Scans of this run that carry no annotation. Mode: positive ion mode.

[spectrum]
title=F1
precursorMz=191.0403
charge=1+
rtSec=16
62.9822  3%
173.0299  20%
191.0404  100%

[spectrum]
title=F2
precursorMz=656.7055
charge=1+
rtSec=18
60.9091  3%
80.9481  15%
82.9452  4%
83.9105  3%
135.0034  8%
191.0405  100%
191.0767  23%
266.7053  4%

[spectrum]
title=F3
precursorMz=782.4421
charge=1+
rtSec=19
80.9481  100%
82.9451  32%
91.8648  5%
138.9062  7%
140.9037  9%
196.8649  37%
198.8627  32%
200.8587  9%
201.0141  3%
212.0154  4%
237.0740  4%
254.8240  30%
256.8209  40%
258.8164  16%
301.0793  4%
314.7808  10%
372.7394  5%
374.7362  5%
428.9817  4%
430.6957  5%
432.6949  7%
652.4405  4%
777.1588  4%

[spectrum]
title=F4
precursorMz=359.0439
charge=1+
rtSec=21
80.9483  16%
158.8339  6%
191.0407  22%
199.9906  15%
204.0240  12%
269.0483  32%
287.0589  14%
301.0386  8%
359.0442  100%

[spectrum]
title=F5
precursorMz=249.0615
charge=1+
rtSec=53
63.0720  6%
76.8724  5%
84.9601  12%
192.9107  13%
210.9229  10%
249.0615  100%

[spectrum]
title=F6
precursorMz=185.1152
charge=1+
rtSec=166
54.9329  5%
60.0928  5%
84.9599  65%
102.9706  8%
125.9861  8%
162.0078  11%
174.8486  7%
185.1150  100%

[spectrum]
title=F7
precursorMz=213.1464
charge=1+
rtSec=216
64.9941  4%
84.9600  25%
88.0760  4%
102.9704  5%
127.8546  4%
144.9983  4%
213.1461  100%

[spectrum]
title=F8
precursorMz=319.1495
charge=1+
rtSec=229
90.0814  1%
98.9150  1%
206.9298  2%
215.0658  4%
223.0930  3%
224.9402  2%
233.0765  14%
251.0871  23%
317.1546  2%
319.1497  100%

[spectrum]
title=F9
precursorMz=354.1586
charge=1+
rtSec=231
227.0592  15%
245.0700  35%
263.0808  18%
313.1324  40%
331.1432  100%
349.1546  2%
354.1594  2%

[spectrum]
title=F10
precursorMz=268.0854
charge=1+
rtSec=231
171.0330  5%
189.0437  5%
209.0493  4%
227.0593  42%
245.0700  100%
263.0805  50%

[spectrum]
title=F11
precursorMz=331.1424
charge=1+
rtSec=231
91.0879  6%
91.8647  9%
96.8668  6%
107.0736  7%
190.9823  9%
227.0588  8%
245.0693  39%
262.2408  8%
263.0813  18%
313.1312  51%
331.1428  100%

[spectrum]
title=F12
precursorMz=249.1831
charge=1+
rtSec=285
84.9597  8%
89.0235  5%
121.1012  5%
184.9511  10%
202.9620  18%
249.1830  100%

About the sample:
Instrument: Q Exactive
Run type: blank
Data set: Pilot Data - Human Rheumatoid arthritis
